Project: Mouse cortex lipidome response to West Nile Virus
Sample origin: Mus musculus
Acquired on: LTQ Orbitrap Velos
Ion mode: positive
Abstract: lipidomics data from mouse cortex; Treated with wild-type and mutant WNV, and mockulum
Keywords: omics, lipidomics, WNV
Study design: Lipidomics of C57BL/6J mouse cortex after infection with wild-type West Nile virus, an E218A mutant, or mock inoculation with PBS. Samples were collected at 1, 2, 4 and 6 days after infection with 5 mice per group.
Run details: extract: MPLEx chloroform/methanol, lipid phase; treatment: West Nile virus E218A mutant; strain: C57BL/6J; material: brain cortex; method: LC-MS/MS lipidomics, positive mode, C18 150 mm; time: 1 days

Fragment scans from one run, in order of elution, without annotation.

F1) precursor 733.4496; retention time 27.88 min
strong (>30%): 184.073
medium (5-30%): 191.142 185.075 128.954 717.451 184.944 239.136 321.965 607.460 116.890
weak (<5%): 106.867 625.877 108.000

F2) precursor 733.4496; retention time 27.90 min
strong (>30%): 634.521 532.862 715.346 465.220 635.491 714.513 716.534 537.680 690.547 645.452 441.261 661.452 493.438 674.470

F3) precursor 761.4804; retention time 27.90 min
strong (>30%): 191.143 184.073 151.075
medium (5-30%): 207.137 135.080 185.077
weak (<5%): 149.096 452.215

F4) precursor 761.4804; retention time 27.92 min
strong (>30%): 716.400 698.413
medium (5-30%): 548.160 660.442 207.080 743.491 410.140 183.961
weak (<5%): 604.271 642.457 620.535 717.095

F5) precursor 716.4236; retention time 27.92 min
strong (>30%): 191.142 151.075 207.137 184.073
medium (5-30%): 135.080 149.095 341.304 117.091 175.133
weak (<5%): 163.148 237.080 137.096 502.543 294.813

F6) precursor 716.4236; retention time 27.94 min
strong (>30%): 410.153 207.086 548.276 660.461
medium (5-30%): 604.396 547.584 508.234 510.298 285.178
weak (<5%): 191.140 659.707 672.420 697.489 165.044

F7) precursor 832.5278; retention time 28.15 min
strong (>30%): 184.073 341.304
medium (5-30%): 358.236 340.226 255.174 395.314 691.446 745.475 315.195 185.077 155.010 246.149 649.440 310.310

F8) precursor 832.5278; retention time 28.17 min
strong (>30%): 814.524
medium (5-30%): 691.466 789.545 796.587 673.502 773.342 341.237 655.551 745.573 492.276
weak (<5%): 709.521 566.330 464.325 632.448

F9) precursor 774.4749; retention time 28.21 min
strong (>30%): 756.510
medium (5-30%): 676.574 536.261 715.263 510.312 757.373 742.507 184.116 674.553 462.197 378.075 633.556 730.634 673.623

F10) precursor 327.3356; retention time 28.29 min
strong (>30%): 98.984
medium (5-30%): 233.036 174.992 215.070 284.291 229.099 211.265 186.051 327.335 321.223

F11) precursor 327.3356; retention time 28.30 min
strong (>30%): 250.932 281.177
medium (5-30%): 309.189 174.904 310.117 285.227 295.325 265.171
weak (<5%): 267.300 241.148 245.213 253.201 185.141 165.048

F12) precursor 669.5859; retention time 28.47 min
strong (>30%): 651.425 613.298 626.323 571.825 392.290 567.475 385.124 341.198 609.624 528.463
medium (5-30%): 383.286 376.963 314.265 449.293

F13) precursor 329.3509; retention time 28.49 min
strong (>30%): 252.931 311.303
medium (5-30%): 174.954 250.960 273.232 177.138 255.292 286.019 312.335 197.021 125.118 270.202
weak (<5%): 239.205 247.100

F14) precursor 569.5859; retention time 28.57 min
strong (>30%): 285.297 284.294 286.300
weak (<5%): 159.066 398.848 147.067 567.551

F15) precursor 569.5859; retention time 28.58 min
strong (>30%): 285.277 286.276 284.235

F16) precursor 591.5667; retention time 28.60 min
strong (>30%): 573.575 574.517
medium (5-30%): 506.241 548.144 505.482 503.827 307.240 310.213 579.817 422.464 493.569 163.055 308.325 473.381

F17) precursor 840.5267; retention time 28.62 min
strong (>30%): 822.535
medium (5-30%): 797.397 823.638 753.584 781.558 804.667 695.597 784.581 831.236 699.714 752.527 556.370 574.127 448.382

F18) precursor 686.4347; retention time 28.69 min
strong (>30%): 545.526 546.487 631.298
medium (5-30%): 430.055 669.625 626.725 496.663 627.744 668.447 645.278 588.061 403.295 670.373 552.370

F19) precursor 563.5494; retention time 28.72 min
strong (>30%): 227.211 210.184 284.293 128.952 184.073 480.523 282.287 225.182 289.189 172.075
medium (5-30%): 226.870 106.866 149.092 267.065

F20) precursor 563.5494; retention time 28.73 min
strong (>30%): 503.439 545.254 527.355 393.127 341.356 428.044 534.187 128.960 313.278 281.128 504.055
medium (5-30%): 251.019 486.289 424.084

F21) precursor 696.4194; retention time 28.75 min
strong (>30%): 598.432 430.096 599.509 547.393 412.143 548.383 431.246
medium (5-30%): 341.269 413.086 263.079 555.324 617.369 356.122 679.533

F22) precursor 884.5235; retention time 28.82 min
strong (>30%): 866.573 865.597 847.686 797.446 848.623
medium (5-30%): 184.013 699.498 767.613 717.534 768.594 852.653 743.535 841.507 185.045

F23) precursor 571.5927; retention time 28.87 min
strong (>30%): 341.275 554.296 313.259
medium (5-30%): 497.256 232.969 553.515 385.347 371.339 338.067 231.069 542.091 527.312 304.238 510.385

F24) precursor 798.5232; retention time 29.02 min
strong (>30%): 780.598 657.645 762.539
medium (5-30%): 755.536 514.288 532.298 675.621 613.351 739.412 184.020 639.659 700.583 631.591 341.218

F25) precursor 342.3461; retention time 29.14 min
strong (>30%): 286.223 324.276 285.187 268.337 267.337
medium (5-30%): 306.245 326.100 136.042 288.336 294.116 260.091 283.189 291.223 310.241

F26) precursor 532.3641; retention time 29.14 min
strong (>30%): 375.171 489.293 431.233
medium (5-30%): 487.296 213.125 471.284 191.142 369.336 110.060
weak (<5%): 319.109

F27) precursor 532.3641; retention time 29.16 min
strong (>30%): 487.304
medium (5-30%): 471.299 431.274 489.315 514.369
weak (<5%): 515.437

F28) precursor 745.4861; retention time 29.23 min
strong (>30%): 555.330 554.378 191.075 644.378 684.394
medium (5-30%): 726.535 700.479 463.274 647.463 622.532 727.505 504.222 396.109 701.359

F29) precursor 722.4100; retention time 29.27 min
strong (>30%): 722.420 532.283
medium (5-30%): 533.250

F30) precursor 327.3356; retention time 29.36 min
strong (>30%): 98.984
medium (5-30%): 233.035 153.070 251.047 215.070 284.289 167.880 290.195 137.024
weak (<5%): 183.055 97.883 106.080

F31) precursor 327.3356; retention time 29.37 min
strong (>30%): 250.943
medium (5-30%): 309.229 267.139 281.286 174.972
weak (<5%): 255.108 282.228 197.066

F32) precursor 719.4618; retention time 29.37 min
strong (>30%): 191.143 192.146
medium (5-30%): 719.470 193.149 135.080
weak (<5%): 136.083 163.147 149.096

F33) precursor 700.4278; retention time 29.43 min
strong (>30%): 700.427 482.261
medium (5-30%): 264.094 184.072 483.263
weak (<5%): 549.170 180.874 347.336 193.998 416.079 489.289 465.449 303.758 120.839

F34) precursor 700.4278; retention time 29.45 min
strong (>30%): 644.456 191.222
medium (5-30%): 482.283 588.450 410.307 532.190 264.072 359.280 508.310 220.952 513.473 261.129 680.278 528.356

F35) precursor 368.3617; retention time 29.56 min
strong (>30%): 350.348 336.372 351.340
medium (5-30%): 327.245 323.274 308.267 284.247 283.043 282.223 338.316 290.285 310.263 315.363 249.100

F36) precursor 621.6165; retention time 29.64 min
strong (>30%): 311.259 310.238 312.260
medium (5-30%): 603.377 604.412 184.077
weak (<5%): 294.257 578.126 393.427 339.310 293.229

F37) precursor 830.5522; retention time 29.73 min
strong (>30%): 812.593 634.419 830.543 184.005
medium (5-30%): 794.578 620.486 674.552 689.603 787.520 732.520 686.657 798.369
weak (<5%): 771.568 700.536

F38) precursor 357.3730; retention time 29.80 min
strong (>30%): 339.337
medium (5-30%): 255.159 245.140 311.200 297.216 231.106 340.219 274.952 312.335 341.151 211.095 259.276 269.270 283.090

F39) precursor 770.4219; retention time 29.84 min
strong (>30%): 727.433
medium (5-30%): 548.354 629.455 223.036 647.511 753.457
weak (<5%): 341.286 206.029

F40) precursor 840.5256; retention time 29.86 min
strong (>30%): 822.540
medium (5-30%): 804.503 699.489 663.527 655.625 341.255 681.489
weak (<5%): 761.487 779.491 797.288 310.201 781.416

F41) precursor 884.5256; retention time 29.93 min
strong (>30%): 184.073
medium (5-30%): 341.304 797.507 421.196 600.230 508.276 866.497 167.979 699.519 535.205
weak (<5%): 185.077 185.989 841.457 517.190

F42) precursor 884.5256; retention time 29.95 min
strong (>30%): 884.531 866.570
medium (5-30%): 797.535 699.476 624.528 600.222 848.660 825.528 681.558
weak (<5%): 865.882 508.393 867.463 341.302 421.252

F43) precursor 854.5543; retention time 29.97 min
strong (>30%): 836.580
medium (5-30%): 854.561 496.375 818.649 183.973 620.443 713.569 636.444 795.548
weak (<5%): 811.631 767.573 606.377 478.424 542.437

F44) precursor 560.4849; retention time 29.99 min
strong (>30%): 504.216 425.363
medium (5-30%): 371.314 295.273 503.214 353.301 407.352 448.153 296.278
weak (<5%): 128.953 110.059 298.306 497.414 150.077

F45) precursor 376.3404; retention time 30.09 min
strong (>30%): 320.204 265.065 332.217
medium (5-30%): 358.162 244.040 333.978 178.981 202.999 132.917

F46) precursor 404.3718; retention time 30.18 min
strong (>30%): 330.245
medium (5-30%): 137.018 404.375 329.242
weak (<5%): 138.021 387.263 387.323

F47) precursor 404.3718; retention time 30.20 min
strong (>30%): 330.202
medium (5-30%): 136.922 329.285 387.285 386.331 344.225

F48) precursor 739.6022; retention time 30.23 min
strong (>30%): 641.776 502.505 598.384 447.344 722.458 576.391 721.203 655.192 400.303 696.358 527.196 507.323 443.471 640.244

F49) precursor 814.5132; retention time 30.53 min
strong (>30%): 796.544 673.519 727.485
medium (5-30%): 778.624 714.462 755.653 629.545 771.620 655.662 716.594 184.079 770.554 756.574 674.513

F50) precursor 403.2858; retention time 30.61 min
strong (>30%): 386.236 320.184
medium (5-30%): 205.984 384.246 170.014 366.360
weak (<5%): 329.209 385.314 198.148 367.243 264.252

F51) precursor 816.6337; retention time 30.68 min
strong (>30%): 184.073 133.086
medium (5-30%): 341.304 395.315 177.111 97.101 117.091 299.202 125.000 294.316 167.979 675.448 466.237
weak (<5%): 95.085

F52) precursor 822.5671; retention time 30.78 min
strong (>30%): 183.984 804.580
medium (5-30%): 681.570 779.535 699.616 763.532 663.546 433.316
weak (<5%): 390.342 786.578 556.211 637.588 698.597 772.565

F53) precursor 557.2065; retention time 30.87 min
strong (>30%): 540.112
medium (5-30%): 183.100 339.979
weak (<5%): 540.742

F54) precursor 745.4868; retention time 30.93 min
strong (>30%): 727.553 689.510 603.667 702.398 464.306 660.415
medium (5-30%): 731.424 726.601 665.491 717.883 622.727 714.572 479.462 647.474

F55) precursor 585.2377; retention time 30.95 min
strong (>30%): 521.413 522.444
medium (5-30%): 539.486 567.410 576.680 568.409 540.319 341.344 294.218 301.186 449.762
weak (<5%): 542.776 566.328 575.650

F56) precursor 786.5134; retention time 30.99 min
strong (>30%): 743.386 645.505 768.545 562.408
medium (5-30%): 433.433 730.376 601.578 520.246 769.469 727.568 726.516 744.460 723.658 225.139

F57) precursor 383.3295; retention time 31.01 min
strong (>30%): 365.379
medium (5-30%): 257.193 355.302 199.118 271.226 313.258 239.184 219.132 291.287 327.264 323.385 275.346 366.177
weak (<5%): 225.015

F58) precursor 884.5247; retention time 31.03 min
strong (>30%): 184.073 341.304
medium (5-30%): 797.505 866.488 186.016 185.076
weak (<5%): 465.358 796.449 699.517 600.228 131.085 95.085 354.298 465.235

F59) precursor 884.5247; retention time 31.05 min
strong (>30%): 866.552 797.558
medium (5-30%): 699.546 848.522 681.654 650.412 825.536 341.355 796.569 552.452
weak (<5%): 508.389 526.310 852.627 624.543

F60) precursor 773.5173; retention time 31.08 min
strong (>30%): 730.383 632.409 184.073 133.086 208.069 342.308
medium (5-30%): 341.303 225.096 291.106 292.109 713.358 209.073 615.381 650.412

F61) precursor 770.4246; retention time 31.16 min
strong (>30%): 727.394
medium (5-30%): 548.337 629.427 223.021 647.443 753.419
weak (<5%): 205.998 341.265

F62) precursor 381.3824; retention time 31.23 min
strong (>30%): 363.418 309.295
medium (5-30%): 325.288 337.318 291.327 273.241 267.266 323.382 362.738

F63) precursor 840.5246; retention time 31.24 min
strong (>30%): 184.073
medium (5-30%): 699.510 341.304 207.997 681.500 779.478 657.505 557.423 797.489
weak (<5%): 120.966 655.567 633.579 663.487 294.314

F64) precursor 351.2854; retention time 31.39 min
strong (>30%): 333.227
medium (5-30%): 316.367 334.283 253.104 307.060 189.167 212.183 319.290 266.277 297.214 247.255 292.824 315.684 279.236

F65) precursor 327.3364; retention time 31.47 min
strong (>30%): 251.015
medium (5-30%): 309.153 310.238 175.008 281.156 267.066 159.172 263.242 271.297
weak (<5%): 255.064 203.204 292.317 291.215 283.144

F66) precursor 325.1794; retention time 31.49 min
strong (>30%): 325.175 307.298
medium (5-30%): 308.310 290.331
weak (<5%): 212.234 156.146 170.174 184.200 240.206 109.057 254.216 219.263 137.165 205.260

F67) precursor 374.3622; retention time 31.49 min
strong (>30%): 118.042 319.111 135.039 255.232
medium (5-30%): 95.085 112.029 307.863 211.244 312.178 189.781 267.916 327.758 327.779

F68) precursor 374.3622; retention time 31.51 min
strong (>30%): 357.327 319.301
medium (5-30%): 356.342 332.137 348.349 270.308 185.095 242.046 265.062 181.100 333.186 262.963 198.244 135.143

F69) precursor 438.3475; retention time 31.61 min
strong (>30%): 393.313 420.405
medium (5-30%): 392.354
weak (<5%): 421.340

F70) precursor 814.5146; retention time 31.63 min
strong (>30%): 184.073 341.304 673.504 631.490 315.195
medium (5-30%): 655.493 297.185 217.122 395.315 755.482 333.206 796.509 376.248 389.231

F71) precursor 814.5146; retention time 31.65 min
strong (>30%): 796.580 673.536 755.570
medium (5-30%): 770.960 465.504 727.344 530.019 674.516 728.706 691.505 771.652 655.674 629.633 699.398

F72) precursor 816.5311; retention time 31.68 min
strong (>30%): 184.073
medium (5-30%): 341.304 633.507 342.308 675.524 657.506
weak (<5%): 395.315 294.314 780.510 299.200 343.311 773.432 675.427 155.010

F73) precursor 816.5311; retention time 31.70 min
strong (>30%): 816.528
medium (5-30%): 798.557 675.397 780.738 631.726 773.576
weak (<5%): 532.397 465.363 609.437 482.503 767.257 788.543 693.482 548.062

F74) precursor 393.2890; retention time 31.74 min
strong (>30%): 295.337
medium (5-30%): 375.362 155.003 239.149 281.142 357.225 371.796 335.104 376.290 130.111 262.099 123.101 191.213 148.982

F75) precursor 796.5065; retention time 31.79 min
strong (>30%): 778.603 655.519
medium (5-30%): 698.649 753.547 184.032 637.543 341.411 673.495 512.239 680.466
weak (<5%): 672.552 716.747 494.262 760.544

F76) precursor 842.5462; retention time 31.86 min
strong (>30%): 184.073
medium (5-30%): 659.453 659.540 341.304 701.460 313.273
weak (<5%): 342.307 683.523 185.077 799.450 155.010 701.565

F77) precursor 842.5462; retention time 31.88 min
strong (>30%): 824.626 783.507 799.449 701.634
medium (5-30%): 806.842 719.391 742.546 558.215 755.401 659.568 744.695 800.552 740.701 184.091

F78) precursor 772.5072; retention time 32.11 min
strong (>30%): 713.484 674.536 754.566 364.260
medium (5-30%): 729.440 589.419 184.024 740.586 685.516 736.552 284.049 504.092 656.664 618.494

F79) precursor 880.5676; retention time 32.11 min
strong (>30%): 184.073 697.499 793.473
medium (5-30%): 821.492 509.203 465.233

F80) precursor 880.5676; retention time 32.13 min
strong (>30%): 793.474 821.491
medium (5-30%): 862.643 822.317 837.610
weak (<5%): 697.579 836.765 844.559

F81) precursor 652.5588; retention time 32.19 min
strong (>30%): 634.436 384.361 184.047 594.092 342.387 591.032 541.311 274.166 609.509 369.209 212.976 635.199 496.203
medium (5-30%): 311.126

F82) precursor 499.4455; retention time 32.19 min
strong (>30%): 289.134
medium (5-30%): 329.242 107.967 366.021 328.320
weak (<5%): 338.029 254.041

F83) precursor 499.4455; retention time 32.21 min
strong (>30%): 289.090 414.189 481.435
medium (5-30%): 482.435 441.352 254.051 443.702 454.501 425.153 490.735 428.236 467.436 464.199
weak (<5%): 367.450

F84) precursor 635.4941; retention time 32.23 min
strong (>30%): 329.142 635.497
medium (5-30%): 618.439 617.643

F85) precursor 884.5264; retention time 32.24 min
strong (>30%): 184.073 167.979
medium (5-30%): 341.304 797.502 421.195 465.234 600.230 513.235 508.276 535.205 124.937 185.077 866.484 95.085

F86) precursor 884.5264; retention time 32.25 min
strong (>30%): 884.538 866.664 797.485
medium (5-30%): 699.522 848.583 866.037 524.380 600.332 526.385 825.620
weak (<5%): 841.750 681.537 867.517 799.352

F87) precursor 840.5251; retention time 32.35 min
strong (>30%): 184.073
medium (5-30%): 341.304 699.514 207.997 681.505 294.314 781.422
weak (<5%): 779.481 185.077 655.564 657.517 95.086 633.583 392.292

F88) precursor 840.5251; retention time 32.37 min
strong (>30%): 822.572 699.541
medium (5-30%): 804.537 781.506 655.667 797.517 681.525
weak (<5%): 700.595 341.386 779.538 823.556

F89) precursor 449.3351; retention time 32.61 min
strong (>30%): 431.304 432.280 366.237 235.079 282.932 168.138 184.073 410.991 100.960 108.073
medium (5-30%): 125.057

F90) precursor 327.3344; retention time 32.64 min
strong (>30%): 98.984 257.266
medium (5-30%): 233.035 256.263

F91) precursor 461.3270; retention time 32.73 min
strong (>30%): 444.285 443.375 322.324
medium (5-30%): 461.322 378.265 360.244 208.035
weak (<5%): 206.003
